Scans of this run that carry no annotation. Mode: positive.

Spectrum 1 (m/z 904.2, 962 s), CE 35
389.1(999)
390.1(840)
552.2(110)
551.2(104)

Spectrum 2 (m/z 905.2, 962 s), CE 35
389.1(999)
390.1(767)
391.1(572)
553.2(154)
552.1(134)
551.1(84)
345.1(21)

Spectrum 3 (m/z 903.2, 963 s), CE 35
389.1(999)
551.1(163)

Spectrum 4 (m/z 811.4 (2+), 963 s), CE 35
736.8(999)
680.2(457)
737.5(254)
723.0(169)
1165.5(164)
788.5(161)
666.3(144)
681.0(113)
794.1(87)
1222.5(85)
1164.6(84)
1066.4(70)
1065.4(61)
793.3(56)
1166.4(54)
727.7(32)
728.4(30)
308.3(29)

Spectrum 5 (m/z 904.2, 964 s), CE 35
389.1(999)
390.1(796)
552.2(186)
551.1(96)

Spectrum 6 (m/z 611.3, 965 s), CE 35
450.2(999)
399.2(809)
398.2(607)
449.2(590)
579.2(397)
397.2(377)
448.2(201)
438.2(125)
195.1(121)
367.2(99)
437.3(91)
594.4(91)
369.3(85)
196.2(83)
236.1(83)
366.2(81)
436.2(73)
593.3(69)

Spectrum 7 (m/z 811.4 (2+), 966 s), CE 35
736.7(999)
680.3(584)
737.5(279)
1165.5(209)
788.3(203)
666.1(126)
793.6(101)
722.8(92)
1222.5(82)
1164.5(77)
1066.5(71)
728.0(69)
1166.6(66)
789.0(61)
666.9(47)
1221.7(47)
1065.5(38)
723.5(36)

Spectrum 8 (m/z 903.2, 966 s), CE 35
389.1(999)
551.1(155)

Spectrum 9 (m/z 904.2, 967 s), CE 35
389.1(999)
390.1(875)
552.1(165)
551.0(118)

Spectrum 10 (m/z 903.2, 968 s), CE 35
389.1(999)
551.2(147)

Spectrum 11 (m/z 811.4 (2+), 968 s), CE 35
736.8(999)
680.5(518)
737.4(348)
788.4(227)
679.9(199)
1165.5(199)
666.2(189)
722.7(106)
793.5(101)
1164.5(91)
1066.5(76)
1222.5(74)
723.4(72)
728.0(64)
1166.5(64)
666.9(51)
1221.7(40)
681.5(39)

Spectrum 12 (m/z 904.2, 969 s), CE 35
389.1(999)
390.1(788)
552.1(140)
551.1(113)

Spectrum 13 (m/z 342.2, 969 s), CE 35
324.6(999)
163.1(571)
117.2(201)
274.0(184)
162.4(125)
323.5(87)
322.8(33)
180.2(28)
333.2(25)

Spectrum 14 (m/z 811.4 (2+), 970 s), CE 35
736.7(999)
680.3(704)
737.4(493)
788.4(234)
722.9(193)
1165.5(191)
666.4(175)
1164.5(108)
728.1(88)
793.8(84)
1066.5(75)
1222.7(74)
1166.7(69)
1221.9(62)
793.2(58)
995.4(57)
1065.4(49)
456.2(34)

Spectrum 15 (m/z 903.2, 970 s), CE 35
389.2(999)
551.0(144)

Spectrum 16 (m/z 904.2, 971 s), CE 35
389.1(999)
390.2(771)
552.2(132)
551.1(107)

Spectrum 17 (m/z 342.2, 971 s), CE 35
324.6(999)
163.1(725)
117.2(231)
274.1(147)
323.7(131)
162.4(111)
322.7(35)

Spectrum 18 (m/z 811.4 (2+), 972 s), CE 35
736.7(999)
680.2(579)
737.5(302)
681.0(168)
1165.6(146)
788.3(144)
722.8(136)
788.9(107)
666.2(107)
1164.7(91)
793.7(84)
1066.6(82)
1222.5(80)
667.0(69)
723.5(67)
728.0(63)
1166.6(49)
1065.5(44)

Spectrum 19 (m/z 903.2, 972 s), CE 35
389.1(999)
551.1(151)

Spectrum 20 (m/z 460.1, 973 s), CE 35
147.1(999)
338.8(355)
337.9(29)

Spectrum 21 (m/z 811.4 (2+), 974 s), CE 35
736.9(999)
680.2(426)
1165.5(161)
788.3(141)
680.9(122)
666.2(113)
723.1(104)
1066.5(66)
1222.5(66)
1164.4(60)
789.0(59)
793.5(55)
1166.6(46)
722.3(37)
728.4(35)
1065.5(34)
737.9(29)
681.5(27)

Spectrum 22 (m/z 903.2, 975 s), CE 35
389.1(999)
551.2(140)

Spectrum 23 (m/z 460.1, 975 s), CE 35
147.1(999)
338.9(298)
338.2(92)

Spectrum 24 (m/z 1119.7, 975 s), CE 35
921.3(999)
712.9(353)

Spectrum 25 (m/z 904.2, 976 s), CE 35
389.1(999)
390.2(772)
552.2(155)
551.1(117)

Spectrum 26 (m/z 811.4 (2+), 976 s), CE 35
736.7(999)
680.2(566)
737.4(399)
1165.6(176)
788.3(167)
666.2(152)
681.0(148)
722.7(126)
793.6(113)
789.1(108)
1164.7(96)
1222.5(94)
1066.6(82)
666.8(53)
1166.6(46)
1221.6(43)
727.6(40)
995.5(39)

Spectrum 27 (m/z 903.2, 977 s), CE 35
389.1(999)
551.1(171)

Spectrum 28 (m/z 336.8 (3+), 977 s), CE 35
455.3(999)
321.6(939)
469.4(929)
446.4(374)
432.1(250)
432.9(140)
460.3(135)
310.0(106)
297.8(93)
304.0(91)
315.7(85)
423.3(75)
288.6(69)
396.8(67)
418.4(67)
410.5(65)
306.5(62)
327.7(55)

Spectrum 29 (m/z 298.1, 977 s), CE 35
136.2(999)
163.1(56)

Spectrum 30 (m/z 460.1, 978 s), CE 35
147.1(999)
339.0(311)
338.3(97)
446.2(32)

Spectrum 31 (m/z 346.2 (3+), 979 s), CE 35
469.3(999)
331.0(431)
460.2(221)
446.3(188)
460.8(76)
298.1(68)
307.2(63)
410.8(58)
437.4(57)
319.3(55)
313.4(47)
325.2(26)
396.7(21)

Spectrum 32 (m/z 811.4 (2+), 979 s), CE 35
736.8(999)
680.2(541)
737.5(297)
788.5(214)
680.9(192)
666.2(170)
1165.5(160)
722.7(154)
793.6(102)
1164.6(95)
1222.6(88)
1166.7(76)
728.0(71)
723.5(69)
1066.4(65)
1065.4(51)
667.0(47)
995.4(45)

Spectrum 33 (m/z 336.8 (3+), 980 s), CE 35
455.3(999)
321.6(979)
469.4(820)
446.3(422)
432.4(410)
315.7(195)
460.4(136)
304.0(127)
297.9(120)
288.7(111)
310.0(94)
396.8(84)
410.8(83)
437.4(58)
423.4(45)
294.6(43)
327.6(41)
301.3(33)

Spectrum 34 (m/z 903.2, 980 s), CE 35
389.1(999)
551.1(149)

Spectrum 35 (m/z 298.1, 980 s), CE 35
136.1(999)
163.1(60)

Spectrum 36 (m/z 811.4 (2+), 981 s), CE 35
736.9(999)
680.5(373)
788.5(175)
679.9(163)
722.9(141)
1165.6(134)
1164.6(104)
666.2(100)
793.6(86)
728.1(67)
1222.6(57)
1065.4(51)
1066.5(49)
1166.6(48)
1221.6(35)
1223.7(33)
681.4(32)
801.7(27)

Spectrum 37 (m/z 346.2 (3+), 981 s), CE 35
469.2(999)
331.0(568)
469.8(446)
460.1(292)
446.3(244)
460.8(180)
307.4(129)
298.0(99)
410.8(72)
437.3(69)
313.3(63)
324.7(55)
396.9(54)
319.3(47)
332.0(32)

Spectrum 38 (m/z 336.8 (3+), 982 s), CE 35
455.3(999)
321.7(937)
469.4(431)
446.3(385)
432.2(251)
288.6(110)
315.6(110)
432.8(108)
304.0(99)
298.0(91)
460.2(80)
451.5(49)
327.6(49)
437.4(47)
423.5(47)
418.5(47)
396.7(45)
410.7(41)

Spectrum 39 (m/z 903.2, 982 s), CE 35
389.1(999)
551.1(139)

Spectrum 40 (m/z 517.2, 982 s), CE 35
385.2(999)
223.2(699)
459.3(155)
499.1(147)
445.2(130)
337.1(117)
475.9(115)
486.4(99)
241.1(77)
497.0(61)
436.8(56)
451.1(55)
503.2(52)
274.8(50)
367.0(35)
349.0(35)
344.2(34)
365.7(30)

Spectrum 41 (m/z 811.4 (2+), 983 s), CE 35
736.8(999)
680.4(567)
737.6(187)
788.5(146)
666.2(146)
1165.5(140)
723.0(106)
793.7(67)
667.0(57)
1222.6(55)
1166.5(53)
1066.5(49)
1164.5(43)
1065.5(35)
727.7(35)
1223.5(33)
681.4(31)
728.7(31)

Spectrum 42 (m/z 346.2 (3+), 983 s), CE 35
469.4(999)
331.0(588)
460.3(334)
446.2(140)
446.8(89)
313.3(73)
298.0(73)
307.4(69)
410.8(54)
437.5(40)
324.8(33)
319.2(28)
432.2(27)
337.0(26)
331.9(25)
396.8(25)
451.4(24)

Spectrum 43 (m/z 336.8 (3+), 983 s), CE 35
455.3(999)
321.7(889)
469.4(446)
446.4(436)
432.3(411)
288.7(150)
315.9(103)
312.4(71)
423.5(69)
297.9(65)
304.1(57)
437.4(57)
460.2(57)
315.1(52)
410.8(43)
418.3(38)
460.8(32)
306.4(31)

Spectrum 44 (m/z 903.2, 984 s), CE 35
389.1(999)
551.1(135)

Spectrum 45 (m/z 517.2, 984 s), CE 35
385.1(999)
223.3(461)
499.2(181)
222.7(89)
508.1(64)
504.5(60)
459.2(58)
486.6(52)
355.1(50)
387.3(50)
430.7(43)
319.9(42)
473.4(42)
481.3(38)
508.9(35)
328.3(31)
205.2(30)
500.2(29)

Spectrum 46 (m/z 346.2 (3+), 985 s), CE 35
469.4(999)
331.0(464)
460.3(325)
446.4(227)
297.9(102)
307.3(78)
313.3(54)
437.4(40)
325.0(34)
397.0(30)
410.6(26)
319.4(21)

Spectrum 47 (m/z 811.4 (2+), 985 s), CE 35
736.8(999)
680.2(563)
737.5(308)
788.4(263)
1165.5(195)
722.9(193)
666.6(153)
681.0(142)
793.6(84)
665.9(80)
1222.6(79)
1164.4(74)
1066.5(65)
1065.5(59)
802.1(45)
1166.6(39)
995.4(37)
727.7(33)

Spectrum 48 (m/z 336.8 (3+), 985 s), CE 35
455.3(999)
321.7(757)
469.4(386)
432.3(334)
446.2(266)
288.6(148)
315.4(129)
298.0(119)
303.9(105)
446.8(96)
460.3(85)
410.8(85)
423.5(60)
310.0(54)
327.8(40)
483.3(32)
396.8(32)
418.4(30)

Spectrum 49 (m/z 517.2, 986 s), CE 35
385.2(999)
223.3(489)
499.3(116)
337.3(85)
471.2(73)
240.9(70)
473.3(59)
506.7(45)
183.2(41)
457.4(33)
459.2(30)
462.8(30)
361.1(27)
445.4(27)
205.3(26)
494.2(24)
311.3(23)
417.3(23)

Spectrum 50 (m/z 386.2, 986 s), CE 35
294.9(999)
368.5(429)
258.5(242)
237.1(213)
377.5(164)
367.5(118)
115.1(87)
206.8(82)
236.5(80)
259.2(75)
270.2(73)
350.2(63)
163.1(49)
257.5(45)
150.2(42)
223.2(34)
133.1(31)
224.3(29)

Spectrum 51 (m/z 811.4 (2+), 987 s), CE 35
736.7(999)
680.2(514)
737.4(259)
788.4(237)
1165.5(148)
722.7(129)
666.5(125)
681.0(115)
1164.6(105)
793.5(89)
1066.5(74)
665.8(66)
1222.6(61)
1221.7(55)
1166.5(49)
1065.5(48)
727.6(45)
723.5(38)

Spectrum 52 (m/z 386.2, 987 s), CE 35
294.9(999)
368.6(267)
258.6(217)
236.8(209)
377.9(179)
115.2(95)
206.2(70)
257.6(63)
223.1(58)
367.6(52)
340.1(44)
293.3(43)
207.0(39)
133.0(39)
163.1(34)
369.3(32)
304.8(31)
373.9(29)

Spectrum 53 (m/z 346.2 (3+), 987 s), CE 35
469.4(999)
331.0(475)
460.3(399)
446.4(236)
298.1(115)
307.4(61)
313.4(53)
332.1(52)
410.8(47)
437.5(34)
324.8(28)
420.0(22)
319.4(20)

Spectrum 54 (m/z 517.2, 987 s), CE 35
385.1(999)
223.1(550)
499.4(415)
451.6(159)
508.2(154)
355.2(131)
494.8(114)
443.5(92)
309.1(87)
459.5(75)
183.3(75)
179.1(74)
428.5(61)
445.3(61)
338.8(56)
468.4(53)
354.2(51)
241.4(49)

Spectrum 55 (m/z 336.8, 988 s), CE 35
321.6(999)
288.6(208)
315.6(151)
297.8(146)
303.9(98)
319.2(50)
312.4(39)
327.7(38)
310.2(31)
294.7(28)
309.5(27)
322.5(22)
318.0(21)
301.2(21)

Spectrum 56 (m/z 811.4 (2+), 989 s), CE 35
736.8(999)
680.2(583)
680.9(227)
737.4(212)
788.5(196)
1165.6(177)
722.8(150)
666.2(102)
1164.7(92)
728.1(82)
793.7(78)
738.0(71)
1222.6(59)
1066.4(55)
667.0(52)
1166.5(50)
995.4(48)
1065.7(47)

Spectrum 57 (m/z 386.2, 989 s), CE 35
295.1(999)
368.3(343)
236.8(249)
259.0(176)
258.4(163)
206.6(141)
377.8(137)
224.2(130)
270.2(126)
369.1(110)
294.3(99)
373.8(72)
223.0(63)
115.2(60)
371.4(53)
162.9(52)
127.3(51)
376.4(42)

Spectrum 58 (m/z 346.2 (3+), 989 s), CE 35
469.3(999)
331.0(509)
460.3(324)
446.3(243)
298.0(95)
307.4(93)
332.1(86)
313.2(51)
410.6(47)
437.3(33)
396.7(28)
319.5(21)

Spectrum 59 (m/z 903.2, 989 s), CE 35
389.1(999)
551.1(155)

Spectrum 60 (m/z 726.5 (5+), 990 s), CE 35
862.3(999)
837.9(595)
857.7(204)
690.1(201)
838.6(197)
867.9(187)
713.6(173)
867.1(134)
833.5(123)
1116.8(79)
680.8(34)
1110.5(31)
858.5(31)
831.2(30)
855.6(27)
694.0(27)
829.0(25)
846.5(23)

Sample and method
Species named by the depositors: Spinacia oleracea
Mass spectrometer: LTQ-FT (Thermo Fisher Scientific)
Sample: organism: Spinacia oleracea; tissue: leaf; cultivar: Wasesaradaakari
Title: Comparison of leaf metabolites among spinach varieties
